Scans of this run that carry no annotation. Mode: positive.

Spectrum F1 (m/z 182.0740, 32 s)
- 165.0546 (81%)
- 147.0434 (11%)
- 137.0786 (6%)
- 136.0760 (100%)
- 123.0435 (24%)
- 119.0495 (16%)

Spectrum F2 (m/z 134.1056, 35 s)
- 134.1048 (7%)
- 88.1033 (5%)
- 87.0994 (100%)
- 86.0963 (33%)

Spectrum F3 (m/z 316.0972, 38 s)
- 316.1002 (100%)
- 314.1704 (12%)
- 251.0717 (7%)
- 245.0828 (8%)
- 244.0808 (16%)
- 226.0762 (12%)
- 208.0561 (8%)
- 151.0944 (10%)
- 143.1252 (14%)
- 102.0527 (6%)

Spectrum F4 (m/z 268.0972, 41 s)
- 239.9069 (5%)
- 231.9947 (5%)
- 153.0407 (9%)
- 152.0565 (100%)
- 137.0476 (51%)
- 136.0613 (74%)
- 135.0305 (7%)
- 117.0570 (6%)

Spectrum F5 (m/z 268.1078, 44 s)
- 268.1092 (29%)
- 245.9211 (5%)
- 153.0581 (23%)
- 153.0392 (7%)
- 152.0574 (97%)
- 138.0474 (6%)
- 137.0469 (74%)
- 136.0621 (100%)
- 117.0545 (17%)
- 81.0334 (7%)

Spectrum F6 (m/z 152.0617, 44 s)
- 136.0398 (34%)
- 135.0283 (100%)
- 121.0832 (34%)
- 117.0198 (42%)
- 112.0253 (46%)
- 108.0428 (38%)
- 102.0255 (63%)
- 90.0664 (27%)
- 89.0610 (86%)

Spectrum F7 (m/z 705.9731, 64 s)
- 686.0111 (12%)
- 647.0140 (8%)
- 645.8733 (10%)
- 645.0174 (9%)
- 644.0117 (100%)
- 585.8958 (8%)
- 582.0012 (7%)
- 470.8442 (8%)
- 408.6562 (12%)
- 341.2462 (9%)

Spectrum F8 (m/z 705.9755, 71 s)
- 705.9733 (14%)
- 685.9719 (8%)
- 645.0049 (23%)
- 644.0138 (100%)
- 602.0283 (38%)
- 436.9447 (11%)
- 372.8878 (10%)
- 344.0320 (9%)
- 331.0230 (9%)
- 242.9295 (9%)

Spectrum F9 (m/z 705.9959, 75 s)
- 706.0004 (31%)
- 644.0072 (100%)
- 630.9426 (9%)
- 602.0125 (23%)
- 562.0090 (9%)
- 518.0103 (9%)
- 440.9714 (9%)
- 418.9250 (9%)
- 175.0279 (9%)
- 84.9102 (12%)

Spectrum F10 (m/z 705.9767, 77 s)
- 705.9776 (71%)
- 645.0605 (9%)
- 645.0159 (16%)
- 644.0103 (100%)
- 618.7311 (7%)
- 602.0480 (11%)
- 602.0162 (10%)
- 490.7952 (7%)
- 367.3932 (9%)
- 230.0458 (7%)

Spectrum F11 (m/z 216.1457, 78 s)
- 166.9445 (7%)
- 156.0482 (9%)
- 152.9284 (5%)
- 150.9686 (7%)
- 147.9861 (6%)
- 128.0357 (13%)
- 117.0717 (9%)
- 116.0706 (100%)

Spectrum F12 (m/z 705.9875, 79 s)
- 685.9894 (13%)
- 645.0585 (11%)
- 644.9969 (32%)
- 644.0085 (100%)
- 602.0134 (30%)
- 582.0083 (16%)
- 412.7992 (10%)
- 298.0022 (12%)
- 266.9171 (9%)
- 123.0435 (11%)

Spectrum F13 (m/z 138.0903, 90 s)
- 138.0913 (100%)
- 127.9857 (5%)
- 115.9677 (11%)
- 110.0975 (8%)
- 75.9505 (7%)

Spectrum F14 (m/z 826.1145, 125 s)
- 623.0357 (18%)
- 622.0296 (100%)
- 540.0045 (6%)
- 205.0960 (25%)
- 188.0718 (21%)

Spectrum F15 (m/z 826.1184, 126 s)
- 623.0329 (15%)
- 622.0288 (100%)
- 540.0047 (5%)
- 206.1001 (5%)
- 205.0978 (25%)
- 188.0710 (28%)

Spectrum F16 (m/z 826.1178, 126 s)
- 623.0344 (15%)
- 622.0299 (100%)
- 540.0106 (5%)
- 206.1049 (6%)
- 205.0968 (32%)
- 188.0721 (20%)

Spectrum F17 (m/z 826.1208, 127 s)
- 623.0305 (19%)
- 622.0270 (100%)
- 540.0087 (6%)
- 455.9944 (5%)
- 206.1005 (7%)
- 205.0961 (32%)
- 188.0699 (24%)
- 146.0608 (5%)

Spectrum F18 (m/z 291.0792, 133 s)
- 291.0770 (53%)
- 289.1759 (13%)
- 289.0891 (100%)
- 247.0793 (7%)
- 231.0855 (15%)
- 221.0774 (9%)
- 220.9270 (6%)
- 205.0183 (7%)
- 203.2515 (10%)
- 170.0763 (7%)

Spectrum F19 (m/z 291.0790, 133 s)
- 291.0783 (43%)
- 289.0883 (100%)
- 265.0977 (5%)
- 249.0388 (4%)
- 221.0649 (4%)

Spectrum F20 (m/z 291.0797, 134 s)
- 291.0793 (29%)
- 289.0881 (100%)
- 231.0822 (7%)

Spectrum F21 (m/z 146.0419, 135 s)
- 146.0425 (100%)
- 135.0458 (15%)
- 133.0332 (21%)
- 126.0447 (48%)
- 125.0355 (7%)
- 122.0375 (7%)
- 113.0368 (25%)
- 108.0370 (8%)
- 100.0280 (8%)
- 74.9744 (9%)

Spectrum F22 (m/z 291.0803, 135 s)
- 291.0780 (33%)
- 289.0902 (100%)

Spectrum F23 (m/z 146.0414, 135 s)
- 146.0412 (100%)
- 143.0036 (9%)
- 134.0285 (10%)
- 133.0317 (23%)
- 127.0359 (7%)
- 126.0417 (50%)
- 125.0224 (10%)
- 111.0384 (9%)
- 100.9933 (6%)
- 85.0295 (5%)

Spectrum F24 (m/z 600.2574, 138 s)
- 600.2598 (100%)
- 598.2441 (13%)
- 537.2999 (11%)
- 493.1476 (13%)
- 406.0742 (10%)
- 397.2688 (12%)
- 293.1652 (14%)
- 269.1761 (10%)
- 215.0904 (13%)
- 183.0373 (10%)

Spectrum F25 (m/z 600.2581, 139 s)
- 600.2552 (100%)
- 598.2687 (9%)
- 422.0509 (8%)
- 344.9191 (10%)
- 339.0795 (7%)
- 323.1116 (7%)
- 229.1534 (7%)
- 228.1450 (15%)
- 224.0558 (7%)
- 200.0368 (8%)

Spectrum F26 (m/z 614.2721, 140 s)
- 614.2738 (100%)
- 555.9059 (12%)
- 531.7011 (10%)
- 487.1280 (11%)
- 442.2762 (11%)
- 435.9898 (11%)
- 414.1584 (16%)
- 399.4861 (10%)
- 272.0702 (15%)
- 194.0981 (10%)

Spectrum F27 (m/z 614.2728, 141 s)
- 614.2742 (100%)
- 602.0648 (6%)
- 454.1465 (5%)
- 414.1565 (7%)
- 299.0714 (7%)
- 287.0536 (6%)
- 243.0071 (7%)
- 239.0562 (9%)
- 193.1319 (7%)
- 133.8206 (6%)

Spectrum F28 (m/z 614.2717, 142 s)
- 614.2729 (100%)
- 596.2408 (8%)
- 483.7534 (8%)
- 459.3800 (9%)
- 414.1543 (9%)
- 317.1103 (15%)
- 295.1316 (10%)
- 256.0225 (8%)
- 247.9370 (11%)
- 241.0631 (10%)

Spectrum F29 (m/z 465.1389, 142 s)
- 465.1375 (100%)
- 463.1561 (8%)
- 347.1692 (8%)
- 343.6705 (8%)
- 246.9566 (8%)
- 177.7921 (12%)
- 176.9158 (10%)
- 173.9830 (7%)
- 169.0627 (9%)
- 140.9983 (9%)

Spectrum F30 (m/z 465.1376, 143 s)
- 465.1364 (100%)
- 412.1940 (5%)
- 348.2783 (5%)
- 301.0202 (5%)
- 266.0613 (6%)
- 264.1317 (5%)
- 239.0849 (7%)
- 235.1008 (5%)
- 196.0644 (7%)
- 131.0787 (4%)

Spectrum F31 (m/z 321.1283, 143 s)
- 321.1313 (30%)
- 319.1367 (100%)

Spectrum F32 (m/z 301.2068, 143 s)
- 284.1787 (9%)
- 283.1757 (100%)
- 177.1124 (16%)
- 133.0855 (31%)
- 89.0595 (31%)

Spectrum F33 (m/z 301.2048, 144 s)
- 284.1790 (15%)
- 283.1754 (100%)
- 177.1120 (13%)
- 133.0860 (27%)
- 89.0593 (24%)

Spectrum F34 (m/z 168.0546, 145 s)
- 168.0549 (100%)
- 155.0475 (4%)
- 148.0547 (5%)
- 146.0383 (4%)
- 139.0518 (16%)
- 133.0361 (3%)
- 133.0157 (4%)
- 126.0456 (20%)
- 125.9888 (2%)
- 84.9602 (2%)

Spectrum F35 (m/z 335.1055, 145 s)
- 335.1076 (54%)
- 333.1154 (100%)
- 276.1107 (4%)
- 275.1110 (20%)
- 251.0780 (9%)
- 207.0556 (6%)

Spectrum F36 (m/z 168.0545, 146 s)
- 168.0536 (100%)
- 159.0415 (2%)
- 148.0573 (5%)
- 146.0405 (2%)
- 143.9944 (2%)
- 139.0505 (12%)
- 126.0451 (4%)
- 117.0397 (3%)
- 100.9896 (2%)
- 84.9586 (2%)

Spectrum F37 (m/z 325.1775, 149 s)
- 325.1749 (100%)
- 323.0627 (7%)
- 307.1080 (10%)
- 265.0415 (8%)
- 209.0984 (7%)
- 207.1141 (28%)
- 191.0847 (8%)
- 188.0168 (7%)
- 183.1531 (8%)
- 120.0819 (7%)

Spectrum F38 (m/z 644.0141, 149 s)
- 644.0142 (100%)
- 640.9944 (11%)
- 597.9548 (8%)
- 487.1757 (8%)
- 323.0619 (8%)
- 265.1945 (8%)
- 251.0167 (8%)
- 227.0896 (9%)
- 204.9931 (8%)
- 133.1024 (7%)

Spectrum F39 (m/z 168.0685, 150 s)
- 168.0674 (100%)
- 164.0171 (10%)
- 153.0538 (8%)
- 152.0408 (11%)
- 151.0394 (9%)
- 149.0275 (12%)
- 126.0418 (7%)
- 107.0842 (7%)
- 102.9618 (6%)
- 84.0437 (11%)

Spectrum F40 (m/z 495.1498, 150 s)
- 495.1483 (100%)
- 493.1725 (7%)
- 480.1592 (9%)
- 447.1479 (6%)
- 415.1034 (6%)
- 375.6893 (8%)
- 375.1966 (9%)
- 327.1392 (8%)
- 318.1907 (6%)
- 110.0749 (10%)

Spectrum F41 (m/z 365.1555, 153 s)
- 365.1574 (48%)
- 363.1633 (100%)
- 305.1589 (13%)

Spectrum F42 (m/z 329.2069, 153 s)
- 329.2058 (6%)
- 327.2014 (88%)
- 239.1480 (5%)
- 221.1372 (8%)
- 178.1157 (6%)
- 177.1124 (43%)
- 134.0887 (10%)
- 133.0858 (100%)
- 90.0631 (5%)
- 89.0594 (99%)

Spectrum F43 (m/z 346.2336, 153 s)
- 344.2286 (8%)
- 329.2071 (5%)
- 328.2051 (31%)
- 327.2014 (100%)
- 177.1115 (23%)
- 134.0887 (4%)
- 133.0856 (43%)
- 89.0596 (40%)

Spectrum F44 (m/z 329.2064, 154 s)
- 329.2087 (6%)
- 327.2015 (91%)
- 283.1758 (7%)
- 239.1478 (9%)
- 221.1366 (8%)
- 177.1123 (40%)
- 134.0887 (9%)
- 133.0854 (100%)
- 90.0621 (6%)
- 89.0596 (85%)

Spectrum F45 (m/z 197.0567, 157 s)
- 197.0555 (100%)
- 195.0702 (9%)
- 171.0138 (8%)
- 168.0546 (21%)
- 168.0320 (10%)
- 159.0479 (8%)
- 155.0433 (6%)
- 145.0159 (9%)
- 139.0493 (14%)
- 129.1007 (6%)

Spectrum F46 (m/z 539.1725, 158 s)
- 539.1750 (100%)
- 537.2406 (7%)
- 537.2015 (11%)
- 480.2092 (7%)
- 434.9305 (6%)
- 419.2234 (9%)
- 345.9960 (7%)
- 305.0221 (7%)
- 283.1131 (8%)
- 259.1010 (8%)

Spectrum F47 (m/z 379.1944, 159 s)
- 379.1938 (69%)
- 377.1405 (100%)
- 347.1547 (16%)
- 331.1032 (10%)
- 320.1461 (16%)
- 319.1390 (42%)
- 263.1328 (10%)
- 176.0684 (11%)
- 174.0054 (10%)
- 143.1292 (15%)

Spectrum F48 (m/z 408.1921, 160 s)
- 408.1917 (100%)
- 364.2230 (9%)
- 305.1571 (13%)
- 301.0991 (11%)
- 275.1108 (11%)
- 263.0737 (13%)
- 213.0802 (15%)
- 205.1009 (10%)
- 175.0729 (9%)
- 163.0309 (9%)

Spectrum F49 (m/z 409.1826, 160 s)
- 409.1840 (100%)
- 407.1878 (35%)
- 349.1857 (2%)
- 275.1080 (2%)
- 182.0824 (1%)

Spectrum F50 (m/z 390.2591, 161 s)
- 388.2543 (15%)
- 372.2310 (21%)
- 371.2275 (100%)
- 221.1382 (5%)
- 177.1122 (20%)
- 133.0859 (36%)
- 89.0593 (34%)

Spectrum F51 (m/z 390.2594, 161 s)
- 388.2534 (17%)
- 373.2344 (6%)
- 372.2312 (22%)
- 371.2274 (100%)
- 221.1374 (5%)
- 177.1117 (18%)
- 133.0858 (40%)
- 89.0595 (38%)

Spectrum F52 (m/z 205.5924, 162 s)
- 190.0450 (16%)
- 189.0424 (27%)
- 183.0802 (75%)
- 174.0741 (12%)
- 163.0275 (27%)
- 161.0661 (100%)
- 148.0558 (8%)
- 145.0181 (32%)
- 139.0508 (36%)
- 126.0434 (29%)

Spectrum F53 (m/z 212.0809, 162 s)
- 212.0802 (100%)
- 207.0555 (3%)
- 190.0698 (3%)
- 189.0463 (5%)
- 183.0793 (21%)
- 174.0737 (8%)
- 161.0641 (32%)
- 152.0608 (7%)
- 139.0514 (23%)
- 127.0188 (3%)

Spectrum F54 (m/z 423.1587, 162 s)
- 423.1610 (54%)
- 421.1675 (100%)
- 363.1612 (28%)
- 305.1588 (6%)

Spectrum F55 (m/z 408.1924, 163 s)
- 408.1924 (100%)
- 350.1853 (9%)
- 349.1830 (48%)

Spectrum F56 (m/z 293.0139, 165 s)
- 293.0125 (100%)
- 286.0299 (5%)
- 270.8625 (9%)
- 258.0789 (7%)
- 230.1256 (6%)
- 224.1358 (5%)
- 219.1423 (6%)
- 177.0297 (5%)
- 169.9225 (6%)
- 123.0879 (5%)

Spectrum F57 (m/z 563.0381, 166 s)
- 311.0291 (6%)
- 295.0096 (13%)
- 294.0155 (12%)
- 293.0143 (100%)

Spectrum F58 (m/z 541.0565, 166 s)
- 539.3278 (4%)
- 273.0267 (8%)
- 272.0382 (12%)
- 271.0312 (100%)
- 158.0087 (5%)
- 156.0118 (46%)

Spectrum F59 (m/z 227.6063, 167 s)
- 209.0672 (14%)
- 207.0529 (37%)
- 205.0904 (98%)
- 199.0873 (18%)
- 189.0437 (45%)
- 184.0804 (10%)
- 183.0782 (100%)
- 181.0758 (37%)
- 163.0260 (20%)
- 161.0648 (72%)

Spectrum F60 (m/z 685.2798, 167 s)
- 417.2555 (7%)
- 416.2530 (14%)
- 415.2535 (100%)
- 271.0295 (11%)
- 177.1135 (5%)
- 133.0850 (23%)
- 89.0598 (10%)

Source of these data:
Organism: Homo sapiens
Instrument: maXis
Study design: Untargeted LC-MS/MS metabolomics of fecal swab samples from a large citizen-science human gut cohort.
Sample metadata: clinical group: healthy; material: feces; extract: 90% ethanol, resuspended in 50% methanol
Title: AmericanGut3K dataset
